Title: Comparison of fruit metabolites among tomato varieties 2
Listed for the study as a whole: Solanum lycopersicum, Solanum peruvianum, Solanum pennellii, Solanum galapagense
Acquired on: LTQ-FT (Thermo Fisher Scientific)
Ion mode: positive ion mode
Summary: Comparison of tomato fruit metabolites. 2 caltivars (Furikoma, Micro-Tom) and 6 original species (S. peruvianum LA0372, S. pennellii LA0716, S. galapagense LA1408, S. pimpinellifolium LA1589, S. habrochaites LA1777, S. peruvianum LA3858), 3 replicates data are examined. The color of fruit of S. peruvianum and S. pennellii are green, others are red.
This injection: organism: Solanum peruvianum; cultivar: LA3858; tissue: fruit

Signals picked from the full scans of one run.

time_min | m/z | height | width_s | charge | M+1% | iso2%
52.17 | 1125.610 | 5.8e3 | 10 | - | - | -
52.20 | 308.001 | 3.6e4 | 32 | - | - | -
52.20 | 504.370 | 1.1e4 | 7 | - | - | -
52.26 | 609.241 | 1.2e4 | 28 | - | - | -
52.26 | 609.311 | 1.0e4 | 44 | - | - | -
52.26 | 1101.661 | 9.3e3 | 24 | - | - | -
52.28 | 1123.642 | 4.4e4 | 72 | - | - | -
52.28 | 351.290 | 2.6e4 | 17 | - | - | -
52.28 | 607.267 | 2.4e4 | 71 | - | - | -
52.28 | 553.263 | 1.3e4 | 41 | - | - | -
52.28 | 1126.691 | 1.2e4 | 28 | - | - | -
52.28 | 376.023 | 7.8e3 | 38 | - | - | -
52.31 | 474.396 | 9.2e3 | 28 | - | - | -
52.34 | 610.295 | 2.2e4 | 24 | - | - | -
52.34 | 469.348 | 6.7e3 | 12 | - | - | -
52.37 | 309.998 | 3.4e4 | 19 | - | - | -
52.37 | 609.300 | 2.7e4 | 49 | - | - | -
52.40 | 370.772 | 2.6e4 | 12 | - | - | -
52.40 | 359.749 | 1.1e4 | 14 | - | - | -
52.40 | 515.899 | 1.1e4 | 9 | - | - | -
52.43 | 308.001 | 4.4e4 | 35 | - | - | -
52.43 | 515.398 | 4.0e4 | 9 | - | - | -
52.43 | 246.659 | 2.1e4 | 17 | - | - | -
52.43 | 937.845 | 1.7e4 | 12 | - | - | -
52.43 | 1139.615 | 1.1e4 | 60 | - | - | -
52.43 | 236.178 | 8.4e3 | 24 | - | - | -
52.46 | 600.419 | 3.5e4 | 19 | 1 | 48 | -
52.46 | 380.028 | 3.3e4 | 276 | - | - | -
52.46 | 1124.646 | 2.5e4 | 53 | 1 | 39 | -
52.46 | 888.574 | 2.2e4 | 71 | - | - | -
52.46 | 810.379 | 1.2e4 | 42 | - | - | -
52.46 | 378.020 | 9.8e3 | 45 | - | - | -
52.46 | 1118.689 | 8.6e3 | 12 | - | - | -
52.49 | 1123.717 | 1.3e4 | 44 | - | - | -
52.49 | 236.182 | 1.1e4 | 69 | - | - | -
52.54 | 311.995 | 1.2e4 | 9 | - | - | -
52.54 | 249.206 | 1.1e4 | 23 | - | - | -
52.54 | 810.880 | 7.4e3 | 16 | - | - | -
52.57 | 1103.707 | 1.1e4 | 18 | - | - | -
52.57 | 236.186 | 1.1e4 | 21 | - | - | -
52.57 | 235.143 | 5.1e3 | 7 | - | - | -
52.60 | 818.415 | 1.4e4 | 59 | - | - | -
52.60 | 235.175 | 8.8e3 | 18 | - | - | -
52.60 | 810.435 | 8.0e3 | 41 | 2 | 70 | -
52.63 | 309.998 | 3.5e4 | 11 | - | - | -
52.66 | 235.288 | 4.5e3 | 12 | - | - | -
52.69 | 1253.536 | 1.7e4 | 44 | - | - | -
52.69 | 553.597 | 1.3e4 | 36 | - | - | -
52.69 | 608.268 | 1.1e4 | 14 | - | - | -
52.69 | 610.214 | 6.1e3 | 23 | - | - | -
52.75 | 887.572 | 3.5e4 | 138 | - | - | -
52.75 | 1140.619 | 7.7e3 | 63 | - | - | -
52.81 | 1139.659 | 7.7e4 | 610 | - | - | -
52.81 | 1125.690 | 4.8e4 | 191 | - | - | -
52.81 | 599.411 | 1.7e4 | 27 | - | - | -
52.81 | 818.915 | 1.3e4 | 25 | - | - | -
52.87 | 309.998 | 3.0e4 | 11 | - | - | -
52.87 | 541.282 | 1.4e4 | 16 | - | - | -
52.87 | 540.604 | 1.3e4 | 23 | - | - | -
52.87 | 1142.662 | 1.1e4 | 21 | - | - | -
52.87 | 377.046 | 9.2e3 | 27 | - | - | -
52.90 | 308.001 | 3.2e4 | 14 | - | - | -
52.90 | 1254.539 | 1.2e4 | 39 | 1 | 84 | -
52.90 | 1118.689 | 5.3e3 | 18 | - | - | -
52.96 | 470.358 | 1.2e4 | 87 | - | - | -
52.99 | 382.030 | 1.4e4 | 14 | - | - | -
52.99 | 441.373 | 1.2e4 | 14 | - | - | -
52.99 | 469.347 | 6.4e3 | 30 | - | - | -
53.02 | 1126.690 | 1.5e4 | 50 | - | - | -
53.05 | 309.998 | 2.8e4 | 13 | - | - | -
53.05 | 297.290 | 1.2e4 | 13 | - | - | -
53.05 | 1101.657 | 5.8e3 | 53 | - | - | -
53.08 | 469.355 | 3.7e4 | 150 | - | - | -
53.11 | 308.001 | 2.6e4 | 16 | - | - | -
53.11 | 469.347 | 6.9e3 | 64 | - | - | -
53.14 | 376.319 | 3.2e4 | 16 | - | - | -
53.14 | 1123.750 | 4.9e3 | 13 | - | - | -
53.14 | 888.549 | 4.8e3 | 11 | - | - | -
53.17 | 381.036 | 2.3e4 | 15 | - | - | -
53.17 | 309.998 | 2.3e4 | 7 | - | - | -
53.17 | 353.306 | 1.2e4 | 13 | - | - | -
53.17 | 266.233 | 1.1e4 | 46 | - | - | -
53.20 | 382.030 | 1.3e4 | 13 | - | - | -
53.20 | 359.739 | 1.0e4 | 15 | - | - | -
53.23 | 610.215 | 6.5e3 | 24 | - | - | -
53.29 | 984.602 | 2.7e4 | 16 | 1 | 70 | -
53.29 | 376.326 | 6.8e3 | 11 | - | - | -
53.29 | 609.310 | 6.1e3 | 16 | - | - | -
53.32 | 1118.688 | 6.5e3 | 30 | - | - | -
53.35 | 1123.716 | 1.2e4 | 51 | - | - | -
53.38 | 235.187 | 4.1e3 | 13 | - | - | -
53.41 | 376.023 | 4.6e3 | 20 | - | - | -
53.44 | 381.036 | 2.6e4 | 17 | - | - | -
53.44 | 309.998 | 2.2e4 | 13 | - | - | -
53.44 | 1123.606 | 1.2e4 | 15 | - | - | -
53.44 | 380.043 | 6.4e3 | 29 | - | - | -
53.47 | 777.554 | 1.8e4 | 30 | - | - | -
53.47 | 382.030 | 1.7e4 | 48 | - | - | -
53.47 | 811.402 | 7.5e3 | 28 | - | - | -
53.51 | 1199.193 | 9.2e3 | 19 | - | - | -
53.51 | 800.539 | 7.7e3 | 20 | - | - | -
53.54 | 794.581 | 7.3e4 | 30 | 1 | 45 | -
53.54 | 308.001 | 2.8e4 | 28 | - | - | -
53.54 | 615.500 | 2.4e4 | 31 | 1 | 47 | -
53.57 | 815.510 | 1.1e4 | 30 | 1 | 65 | -
53.57 | 778.559 | 9.2e3 | 9 | - | - | -
53.60 | 539.622 | 1.0e4 | 15 | - | - | -
53.60 | 249.206 | 8.4e3 | 19 | - | - | -
53.63 | 353.305 | 7.9e3 | 7 | - | - | -
53.63 | 235.175 | 6.6e3 | 44 | - | - | -
53.66 | 377.042 | 8.2e4 | 42 | - | - | -
53.66 | 799.537 | 1.5e4 | 28 | - | - | -
53.66 | 408.254 | 1.1e4 | 28 | - | - | -
53.66 | 794.561 | 1.0e4 | 28 | - | - | -
53.66 | 808.596 | 8.3e3 | 13 | - | - | -
53.72 | 353.306 | 1.1e4 | 13 | - | - | -
53.72 | 1124.722 | 8.7e3 | 30 | - | - | -
53.75 | 282.279 | 3.4e4 | 11 | - | - | -
53.75 | 810.436 | 8.3e3 | 19 | - | - | -
53.75 | 236.186 | 6.3e3 | 22 | - | - | -
53.78 | 308.001 | 2.6e4 | 27 | - | - | -
53.85 | 1140.619 | 9.1e3 | 29 | - | - | -
53.85 | 380.042 | 8.2e3 | 40 | - | - | -
53.85 | 810.883 | 7.0e3 | 16 | - | - | -
53.88 | 402.337 | 1.5e4 | 13 | - | - | -
53.91 | 553.597 | 1.6e4 | 20 | - | - | -
53.91 | 783.574 | 7.4e3 | 28 | - | - | -
53.91 | 609.310 | 6.3e3 | 16 | - | - | -
53.93 | 309.998 | 2.2e4 | 24 | - | - | -
53.93 | 756.556 | 8.5e3 | 29 | - | - | -
53.93 | 378.020 | 4.7e3 | 11 | - | - | -
53.96 | 1254.540 | 1.2e4 | 40 | - | - | -
53.96 | 470.358 | 9.3e3 | 31 | - | - | -
53.96 | 610.297 | 8.2e3 | 9 | - | - | -
53.96 | 1125.648 | 8.0e3 | 42 | - | - | -
54.00 | 425.378 | 1.5e4 | 18 | - | - | -
54.03 | 443.316 | 1.3e4 | 9 | - | - | -
54.06 | 1051.594 | 9.8e3 | 9 | - | - | -
54.06 | 381.031 | 5.0e3 | 31 | - | - | -
54.09 | 309.998 | 2.3e4 | 16 | - | - | -
54.09 | 719.543 | 9.0e3 | 58 | - | - | -
54.09 | 540.938 | 7.0e3 | 40 | - | - | -
54.12 | 490.390 | 1.1e4 | 11 | - | - | -
54.15 | 235.251 | 4.6e3 | 15 | - | - | -
54.21 | 381.036 | 2.5e4 | 66 | - | - | -
54.24 | 382.030 | 1.2e4 | 7 | - | - | -
54.24 | 718.525 | 5.5e3 | 15 | - | - | -
54.24 | 376.024 | 5.0e3 | 15 | - | - | -
54.27 | 611.278 | 5.6e3 | 40 | - | - | -
54.27 | 1102.665 | 4.9e3 | 14 | - | - | -
54.30 | 539.627 | 8.7e3 | 13 | - | - | -
54.30 | 810.939 | 7.5e3 | 18 | - | - | -
54.33 | 415.198 | 8.5e3 | 33 | - | - | -
54.33 | 236.178 | 7.2e3 | 22 | - | - | -
54.33 | 607.255 | 5.6e3 | 16 | - | - | -
54.36 | 311.995 | 7.2e3 | 24 | - | - | -
54.36 | 540.604 | 6.6e3 | 18 | - | - | -
54.36 | 1140.602 | 6.4e3 | 16 | - | - | -
54.36 | 612.209 | 6.3e3 | 13 | - | - | -
54.39 | 309.998 | 2.1e4 | 32 | - | - | -
54.45 | 377.042 | 7.7e4 | 41 | - | - | -
54.48 | 783.575 | 9.6e3 | 49 | - | - | -
54.48 | 818.415 | 8.0e3 | 24 | 2 | 100 | -
54.48 | 811.402 | 7.6e3 | 19 | - | - | -
54.51 | 266.233 | 1.1e4 | 42 | - | - | -
54.51 | 470.358 | 1.0e4 | 54 | - | - | -
54.51 | 812.423 | 6.2e3 | 11 | - | - | -
54.58 | 1133.748 | 6.1e3 | 19 | - | - | -
54.64 | 397.267 | 1.8e4 | 8 | 2 | 41 | -
54.64 | 1428.096 | 1.4e4 | 21 | - | - | -
54.64 | 756.558 | 7.9e3 | 27 | - | - | -
54.64 | 237.187 | 7.6e3 | 21 | - | - | -
54.67 | 540.603 | 6.8e3 | 10 | - | - | -
54.67 | 609.309 | 4.8e3 | 29 | - | - | -
54.70 | 714.567 | 2.0e4 | 32 | - | - | -
54.70 | 715.541 | 1.9e4 | 25 | - | - | -
54.70 | 1167.192 | 1.3e4 | 23 | 2 | 107 | -
54.74 | 736.537 | 1.2e4 | 23 | - | - | -
54.77 | 745.595 | 6.3e3 | 23 | - | - | -
54.77 | 379.043 | 5.5e3 | 13 | - | - | -
54.80 | 308.001 | 2.3e4 | 19 | - | - | -
54.80 | 397.267 | 1.8e4 | 11 | - | - | -
54.80 | 715.571 | 8.8e3 | 13 | - | - | -
54.80 | 801.622 | 8.7e3 | 13 | - | - | -
54.80 | 236.177 | 4.8e3 | 21 | - | - | -
54.83 | 714.537 | 4.1e4 | 29 | - | - | -
54.83 | 380.041 | 7.6e3 | 41 | - | - | -
54.83 | 376.023 | 5.0e3 | 23 | - | - | -
54.86 | 1323.835 | 1.1e4 | 19 | - | - | -
54.86 | 1123.717 | 9.5e3 | 38 | - | - | -
54.86 | 469.347 | 5.2e3 | 15 | - | - | -
54.99 | 379.031 | 5.2e3 | 18 | - | - | -
55.05 | 540.604 | 3.6e4 | 16 | 3 | 94 | -
55.05 | 381.036 | 3.6e4 | 22 | - | - | -
55.05 | 570.326 | 3.3e4 | 13 | - | - | -
55.05 | 415.198 | 3.3e4 | 8 | - | - | -
55.05 | 376.045 | 3.0e4 | 12 | - | - | -
55.05 | 611.277 | 1.8e4 | 10 | - | - | -
55.05 | 379.035 | 1.5e4 | 12 | - | - | -
55.05 | 378.019 | 6.1e3 | 25 | - | - | -
